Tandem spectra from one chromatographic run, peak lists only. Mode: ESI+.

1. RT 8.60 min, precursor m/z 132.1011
76.041:170 78.999:154 86.098:744 97.009:298 98.007:436 101.013:298 109.028:345 110.015:175 111.017:409 112.019:239 113.963:266 120.023:181 122.016:170 132.100:999

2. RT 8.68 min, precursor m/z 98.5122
78.002:366 86.028:353 87.005:792 88.003:390 96.010:999 97.011:353

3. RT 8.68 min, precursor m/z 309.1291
80.947:87 83.087:83 119.088:87 123.008:76 125.023:117 155.918:170 176.005:125 202.033:87 228.893:91 242.954:110 247.050:76 261.934:91 290.890:110 309.133:999

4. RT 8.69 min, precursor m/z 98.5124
78.000:769 78.997:445 87.003:378 96.009:999 97.012:702

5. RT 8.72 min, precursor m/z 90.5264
78.999:151 82.998:118 87.006:176 87.999:130 88.024:999

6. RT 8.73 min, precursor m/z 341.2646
81.067:96 103.086:130 139.912:99 140.147:108 164.934:108 172.923:96 195.987:96 222.921:120 287.074:86 300.001:102 300.304:96 302.874:105 322.925:92 341.261:999

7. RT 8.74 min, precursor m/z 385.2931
194.882:213 198.996:96 226.977:128 230.893:92 245.890:117 250.933:110 295.815:81 308.972:99 365.294:142 367.274:106 367.971:131 375.264:92 383.040:103 385.294:999

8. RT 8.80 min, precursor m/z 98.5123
87.005:999 88.006:454 97.009:584

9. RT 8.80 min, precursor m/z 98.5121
78.002:139 81.961:50 87.004:999 88.005:248 88.021:182 92.955:116 96.008:197 97.010:213

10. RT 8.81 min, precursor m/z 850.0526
86.098:80 166.034:90 327.248:88 488.283:113 511.377:78 562.198:88 564.806:95 608.641:80 679.427:90 704.168:95 808.000:999 808.993:103 846.693:78 850.041:493

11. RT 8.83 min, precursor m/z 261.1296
113.972:125 121.084:130 135.966:145 137.129:110 158.010:125 168.988:115 173.045:165 196.851:150 198.014:130 210.990:175 236.863:130 236.961:155 244.900:170 261.129:999

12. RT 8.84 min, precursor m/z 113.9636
83.060:207 85.038:138 89.951:167 93.943:54 96.044:103 98.013:143 100.945:64 113.963:999

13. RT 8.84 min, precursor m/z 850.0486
175.990:150 184.071:319 235.155:126 340.918:169 361.137:126 478.329:185 484.536:153 577.510:126 632.718:130 807.999:999 808.983:299 830.517:173 847.460:153 850.050:503

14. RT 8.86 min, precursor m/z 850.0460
84.936:78 184.071:159 426.315:122 519.952:90 573.206:94 608.883:97 655.969:129 675.978:94 725.569:83 790.996:81 807.995:999 809.018:150 815.082:81 850.049:279

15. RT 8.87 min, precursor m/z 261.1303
80.948:74 84.960:97 132.984:86 136.961:89 178.967:54 194.977:140 216.130:74 221.933:86 228.978:171 238.846:89 248.141:78 261.132:999

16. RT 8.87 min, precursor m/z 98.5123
77.997:221 87.003:999 88.006:229 90.942:137 97.008:595

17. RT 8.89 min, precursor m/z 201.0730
118.943:111 128.942:114 128.988:51 131.970:129 134.990:81 159.961:73 165.098:96 177.957:157 182.027:73 182.112:61 188.027:66 190.032:56 194.046:53 201.072:999

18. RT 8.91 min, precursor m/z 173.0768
90.902:35 131.032:49 131.937:51 133.929:67 149.940:92 149.959:49 150.013:19 151.938:51 151.968:41 152.032:37 173.077:999

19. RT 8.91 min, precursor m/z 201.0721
81.071:78 95.073:63 98.975:50 116.984:56 132.989:76 140.993:56 158.966:145 160.086:52 160.927:63 165.127:59 177.950:74 182.957:54 195.966:113 201.072:999

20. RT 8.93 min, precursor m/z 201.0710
87.032:92 114.973:136 132.970:132 146.023:116 159.009:144 159.945:96 159.966:92 162.006:104 162.949:92 177.979:116 178.015:104 178.979:144 182.041:100 201.071:999

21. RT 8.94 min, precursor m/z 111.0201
78.000:420 78.999:386 82.997:198 87.007:999 88.004:594 89.001:146 96.010:330 97.010:217 99.014:457 99.947:212 100.015:155 101.011:155 106.015:471 109.020:320

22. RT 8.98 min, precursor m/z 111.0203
77.999:149 87.005:999 88.005:519 88.025:161 89.003:200 96.010:682 97.009:568 97.027:97 98.008:101 99.013:216 100.012:266 106.014:119 107.010:105 109.016:93

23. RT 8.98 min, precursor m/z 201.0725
111.113:36 118.941:57 127.003:46 146.998:46 150.971:34 158.975:36 161.015:46 163.110:46 169.078:46 170.037:75 176.030:38 177.979:42 198.013:57 201.071:999

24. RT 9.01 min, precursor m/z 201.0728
87.034:212 98.979:81 118.940:69 138.965:60 158.949:57 159.947:78 159.970:87 161.029:69 172.993:60 177.003:78 177.957:185 178.974:114 181.966:72 201.072:999

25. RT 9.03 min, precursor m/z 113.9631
75.946:55 80.995:94 83.060:85 90.004:75 90.952:163 93.955:101 99.009:124 99.950:91 100.007:130 100.907:39 102.012:78 111.017:264 113.963:999

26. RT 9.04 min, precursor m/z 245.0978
80.950:87 117.959:87 131.002:133 134.977:104 157.967:142 183.990:142 188.995:129 200.115:100 204.966:92 205.181:108 206.143:108 209.008:142 221.140:142 245.098:999

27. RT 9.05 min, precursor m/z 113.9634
74.939:45 82.002:95 86.073:53 90.003:87 90.948:118 99.007:50 108.013:115 111.011:90 113.964:999

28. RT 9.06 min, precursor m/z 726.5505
155.087:158 184.071:830 229.808:131 361.263:184 362.293:169 542.512:346 585.515:293 585.541:270 586.521:222 666.487:409 667.490:233 724.300:169 724.520:165 726.552:999

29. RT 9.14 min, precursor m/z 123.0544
79.020:103 83.058:39 88.025:13 97.031:71 100.943:23 109.033:33 113.962:49 120.015:23 123.055:999

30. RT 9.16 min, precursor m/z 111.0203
78.001:162 79.999:179 87.005:999 88.003:550 88.027:114 89.003:142 96.010:695 97.009:795 97.029:100 98.001:117 99.013:352 100.010:198 100.951:89 106.014:377

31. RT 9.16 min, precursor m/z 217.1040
76.079:47 123.095:40 133.927:26 143.125:26 148.077:45 150.940:26 160.056:28 174.952:65 175.959:28 176.956:48 195.926:30 205.885:45 211.968:53 217.105:999

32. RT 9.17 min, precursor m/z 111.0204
78.001:181 78.999:198 79.999:129 84.000:191 87.005:999 88.005:703 88.023:241 96.010:385 97.010:778 98.010:109 99.014:310 100.013:187 106.015:226 109.016:236

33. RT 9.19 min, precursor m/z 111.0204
77.999:200 83.996:84 85.103:82 87.004:999 88.005:554 88.022:143 96.010:517 97.011:467 98.008:158 99.012:242 100.013:334 106.015:351 108.022:89 109.016:326

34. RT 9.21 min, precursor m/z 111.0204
79.019:159 87.005:943 88.005:276 88.024:269 96.009:418 97.009:999 97.029:120 99.012:325 100.015:371 102.037:103 105.014:117 106.012:454 109.021:203 111.019:208

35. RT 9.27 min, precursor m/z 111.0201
78.000:407 79.000:194 87.003:999 88.005:804 88.024:278 96.010:467 97.010:622 97.029:296 99.013:592 100.012:180 100.031:170 106.013:180 108.025:114 109.019:661

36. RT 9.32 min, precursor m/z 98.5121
87.006:999 87.998:232 90.952:201 92.944:108 96.011:201 97.010:829

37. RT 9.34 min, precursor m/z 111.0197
78.000:300 79.018:91 87.005:574 88.006:542 88.023:189 89.000:129 96.010:533 97.010:999 98.019:246 99.011:199 100.012:340 101.009:85 106.015:441 109.019:561

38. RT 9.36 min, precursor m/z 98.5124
78.003:999 79.937:141 87.003:742 88.005:292 88.025:327 96.009:699 97.010:663

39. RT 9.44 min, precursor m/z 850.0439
184.071:253 265.244:108 303.061:119 319.937:145 370.921:108 503.506:112 512.156:127 670.630:112 675.992:246 808.012:999 809.013:190 847.629:142 848.450:108 850.046:552

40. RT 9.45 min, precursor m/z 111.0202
77.998:91 78.998:110 79.020:119 87.005:356 88.003:800 88.025:102 96.010:166 97.010:999 98.011:77 100.013:155 106.014:444 107.018:63 109.018:94

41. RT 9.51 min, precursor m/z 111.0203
77.008:488 87.005:999 88.005:414 89.001:222 91.026:222 96.007:621 97.010:629 98.001:518 99.010:229 100.014:385 105.015:207 107.010:252 109.016:237 109.037:326

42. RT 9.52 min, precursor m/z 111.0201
78.000:134 79.000:115 79.016:106 79.997:138 87.003:723 88.004:999 88.024:143 96.009:350 97.008:888 97.026:193 98.007:364 99.011:212 100.012:216 106.013:594

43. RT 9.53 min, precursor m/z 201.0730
83.084:60 104.982:49 131.975:55 155.046:57 156.979:74 158.960:55 159.941:71 173.013:52 176.974:79 177.981:126 201.074:999

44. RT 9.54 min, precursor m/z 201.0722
100.078:91 114.956:59 116.949:77 116.982:64 133.043:88 136.953:80 144.924:91 155.972:75 159.941:69 160.955:69 177.947:77 177.981:61 195.967:160 201.071:999

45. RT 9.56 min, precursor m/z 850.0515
144.064:111 146.985:375 184.074:271 219.132:161 227.173:107 276.966:185 309.984:128 478.329:196 675.974:275 807.996:999 808.938:136 809.085:111 847.705:128 850.051:496

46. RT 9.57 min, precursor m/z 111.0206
78.998:171 82.997:190 87.005:870 88.003:461 88.023:222 89.004:264 91.010:158 97.009:999 98.010:248 99.011:258 100.009:290 105.013:151 106.015:400 109.019:374

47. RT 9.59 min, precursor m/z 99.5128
77.999:196 79.103:71 80.934:101 87.003:488 88.004:678 91.015:149 96.009:999 97.010:500 98.000:166

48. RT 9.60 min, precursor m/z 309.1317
111.062:111 120.992:114 134.977:121 135.119:103 156.884:82 181.913:121 202.899:96 203.899:86 207.040:107 209.163:103 263.232:96 270.280:103 307.275:132 309.129:999

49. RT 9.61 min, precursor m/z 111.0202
78.998:152 87.005:999 88.004:579 90.005:194 93.962:129 96.009:163 97.010:705 98.002:139 99.013:126 100.012:225 102.877:105 106.013:241 107.997:92 109.020:367

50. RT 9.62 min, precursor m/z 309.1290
89.061:105 97.096:115 119.087:148 124.086:105 151.101:148 162.051:105 180.073:143 192.998:139 196.926:129 251.089:148 260.980:186 266.943:110 291.222:115 309.128:999

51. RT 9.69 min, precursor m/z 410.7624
166.060:125 184.943:134 225.078:134 239.863:138 252.156:177 343.195:999 344.202:203 361.196:229 365.198:138 371.262:138 371.768:246 387.941:134 391.251:121 410.765:588

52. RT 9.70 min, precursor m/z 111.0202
78.000:108 78.999:215 79.020:111 87.005:999 88.007:197 89.003:126 96.007:119 97.009:464 98.008:149 99.015:405 99.953:134 106.017:345 108.020:130 109.019:676

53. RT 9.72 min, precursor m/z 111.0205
79.021:160 82.998:129 86.995:355 88.006:757 96.010:505 97.011:999 98.006:247 100.015:118 106.014:520

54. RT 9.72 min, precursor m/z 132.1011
79.000:103 86.097:585 88.005:307 89.009:139 97.008:303 100.947:100 107.022:128 111.020:603 112.018:210 117.959:118 120.026:136 121.033:114 121.966:139 132.104:999

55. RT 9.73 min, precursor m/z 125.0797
83.060:425 84.960:383 95.869:723 102.956:276 108.044:680 115.962:999

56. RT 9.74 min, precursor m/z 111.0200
78.001:238 78.999:238 87.004:429 87.973:168 88.005:983 89.004:148 96.010:523 97.010:999 98.002:117 98.019:105 99.013:242 100.010:117 106.014:109 109.016:250

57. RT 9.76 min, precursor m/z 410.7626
80.948:154 86.095:124 125.002:161 212.842:113 317.841:109 331.208:150 343.191:999 344.194:263 361.201:334 362.266:282 371.263:563 378.923:120 390.116:101 410.759:278

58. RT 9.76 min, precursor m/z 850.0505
133.101:130 225.114:177 251.185:173 257.025:143 523.952:177 572.522:134 597.267:138 778.568:164 807.877:173 807.991:999 809.016:173 846.570:164 847.507:199 850.046:593

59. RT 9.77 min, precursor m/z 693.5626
83.085:50 125.133:75 167.049:57 184.075:135 275.157:57 299.082:57 376.802:64 385.763:52 410.760:59 551.502:91 586.151:53 691.444:80 691.928:91 693.557:999

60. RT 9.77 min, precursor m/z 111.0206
77.999:362 79.000:270 87.006:642 88.004:464 88.023:296 89.004:102 90.008:102 97.010:999 98.856:130 99.014:153 105.015:92 106.127:127 109.021:173 111.023:112

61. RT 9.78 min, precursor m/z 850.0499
146.981:137 184.072:393 261.957:151 300.930:130 381.283:140 520.934:147 675.974:260 708.656:130 760.898:133 796.034:119 808.000:999 809.015:123 815.558:144 848.519:123

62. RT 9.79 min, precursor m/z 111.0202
77.991:66 78.999:189 87.005:481 88.005:439 88.025:142 89.000:74 94.898:89 97.010:999 99.012:68 100.013:431 100.030:84 100.069:95 106.015:476 109.033:66

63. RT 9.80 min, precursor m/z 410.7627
163.016:181 245.084:115 253.107:115 264.286:125 331.212:168 337.200:115 343.192:999 344.193:276 361.200:572 365.040:135 371.266:233 371.766:174 380.274:187 410.763:864

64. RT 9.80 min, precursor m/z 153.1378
98.018:106 109.875:39 112.016:53 126.060:87 128.964:81 142.021:78 142.985:84 153.139:999

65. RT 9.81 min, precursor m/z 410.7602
89.060:118 136.995:115 331.213:162 331.874:182 343.191:999 344.200:138 357.080:118 361.204:361 362.210:132 362.282:152 371.250:189 371.269:199 389.267:128 410.763:749

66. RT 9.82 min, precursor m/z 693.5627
166.173:60 184.072:173 272.019:64 353.275:113 365.320:64 551.488:111 552.502:94 561.281:72 614.750:62 631.425:66 633.485:84 690.405:74 691.472:96 693.563:999

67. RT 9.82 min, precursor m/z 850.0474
125.099:115 151.061:127 187.115:123 236.955:115 266.175:147 358.884:139 426.909:123 523.469:119 540.254:119 588.499:166 784.315:127 807.996:999 809.014:365 850.057:575

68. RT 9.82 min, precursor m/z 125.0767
84.961:132 102.948:277 115.961:999

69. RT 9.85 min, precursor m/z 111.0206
77.999:121 87.003:696 88.004:462 88.025:197 91.009:125 96.008:148 97.010:999 98.011:307 99.012:193 99.948:284 100.012:450 106.016:284 107.011:340 109.014:246

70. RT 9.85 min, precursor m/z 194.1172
89.063:839 107.052:519 133.086:999 135.044:579 135.963:460 137.964:539 151.088:500 151.941:380 152.936:619 165.008:420 165.111:399 172.970:500 176.951:439 189.118:679

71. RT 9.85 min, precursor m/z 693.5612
107.087:50 126.021:33 184.073:251 195.169:41 289.102:33 362.933:34 534.899:44 551.498:109 551.543:42 575.510:41 596.996:35 690.799:37 691.555:35 693.563:999

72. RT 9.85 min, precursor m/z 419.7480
125.033:449 163.016:786 184.073:999 189.015:382 190.112:370 280.023:449 349.201:337 358.166:528 360.170:337 361.170:427 390.467:370 391.721:370 394.219:337 419.754:674

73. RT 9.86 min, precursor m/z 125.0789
83.047:163 84.044:116 101.949:122 108.078:224 115.962:367 116.961:129 116.971:197 125.083:999

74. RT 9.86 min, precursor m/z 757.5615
140.077:42 184.074:999 185.078:106 186.073:49 612.545:58 753.567:57 754.581:41 757.562:253

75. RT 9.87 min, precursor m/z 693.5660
106.105:49 136.060:47 184.074:140 219.211:74 221.840:47 323.226:46 551.502:161 552.531:65 578.524:52 592.489:46 615.543:54 690.574:72 691.474:77 693.572:999

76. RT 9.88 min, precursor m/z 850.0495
109.099:175 149.956:190 236.964:161 246.919:234 478.320:175 542.277:171 580.119:205 654.758:200 659.290:180 675.992:263 796.518:219 808.000:999 809.009:478 850.044:575

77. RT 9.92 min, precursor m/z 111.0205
87.006:313 87.888:87 88.004:999 89.002:136 96.012:317 97.010:811 98.002:253 99.010:207 100.019:230 102.033:109 105.017:260 106.015:464 107.011:207 109.015:294

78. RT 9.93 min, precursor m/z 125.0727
80.050:999 83.060:567 102.958:500 109.053:567 115.964:318 116.973:885 117.959:545

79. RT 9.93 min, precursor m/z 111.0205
79.000:256 79.017:101 82.934:119 87.004:299 88.005:566 89.005:119 96.009:440 97.011:999 98.008:325 100.015:422 101.011:123 105.010:119 106.016:544 109.019:166

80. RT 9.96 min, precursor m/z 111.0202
77.998:116 79.001:163 87.006:209 88.006:865 89.911:186 96.011:273 97.012:999 98.006:197 99.013:314 100.016:174 102.947:105 106.014:441 107.013:197 109.020:569

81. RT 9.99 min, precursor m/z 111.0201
78.001:402 79.995:262 87.004:579 88.004:804 89.002:225 90.948:128 93.004:146 97.010:926 99.017:195 100.014:999 106.013:475 109.015:165

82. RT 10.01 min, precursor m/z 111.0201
79.001:772 79.019:141 87.006:779 87.919:208 88.005:999 89.002:288 97.009:472 98.008:484 99.951:233 106.015:405 107.010:178

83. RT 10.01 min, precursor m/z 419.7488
86.098:577 140.981:253 163.015:289 166.084:239 171.136:823 184.074:570 185.014:310 185.075:260 191.006:246 238.114:246 290.977:246 358.158:281 359.154:605 361.169:999

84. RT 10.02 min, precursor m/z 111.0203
78.998:216 83.997:197 87.005:674 88.004:999 97.011:503 98.013:93 99.012:258 100.013:303 100.031:184 101.012:126 106.014:232 106.033:119 109.022:268 111.022:142

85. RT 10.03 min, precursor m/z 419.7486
124.999:700 171.135:383 179.007:672 184.071:635 211.043:336 231.059:523 239.993:336 263.056:570 265.070:327 358.173:812 359.169:999 361.161:532 390.278:430 390.738:345

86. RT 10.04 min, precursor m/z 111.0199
79.001:285 87.004:656 88.006:899 90.006:131 93.002:149 96.010:420 96.995:163 97.010:999 98.008:353 99.014:194 100.013:818 106.014:339 109.020:325 109.149:145

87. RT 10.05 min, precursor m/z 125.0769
84.958:883 115.964:999 116.954:730 116.971:730

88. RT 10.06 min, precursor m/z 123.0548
78.970:37 79.018:148 82.026:27 88.022:79 96.044:28 97.025:45 100.031:55 102.035:39 105.067:21 123.055:999

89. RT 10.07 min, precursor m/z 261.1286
83.090:110 95.086:115 117.069:102 122.070:106 132.984:133 147.137:88 170.969:137 191.985:93 216.994:66 220.122:146 220.992:88 261.132:999

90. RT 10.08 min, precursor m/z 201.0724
82.944:93 83.089:72 119.940:103 132.983:55 141.935:79 161.097:65 164.950:69 172.968:65 177.952:65 182.118:79 201.070:999

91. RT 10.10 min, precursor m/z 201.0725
154.087:28 158.972:47 159.977:72 175.985:49 176.972:44 177.957:49 177.981:65 178.059:63 178.970:30 201.072:999

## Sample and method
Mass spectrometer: maXis
Sample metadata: run type: blank
Title: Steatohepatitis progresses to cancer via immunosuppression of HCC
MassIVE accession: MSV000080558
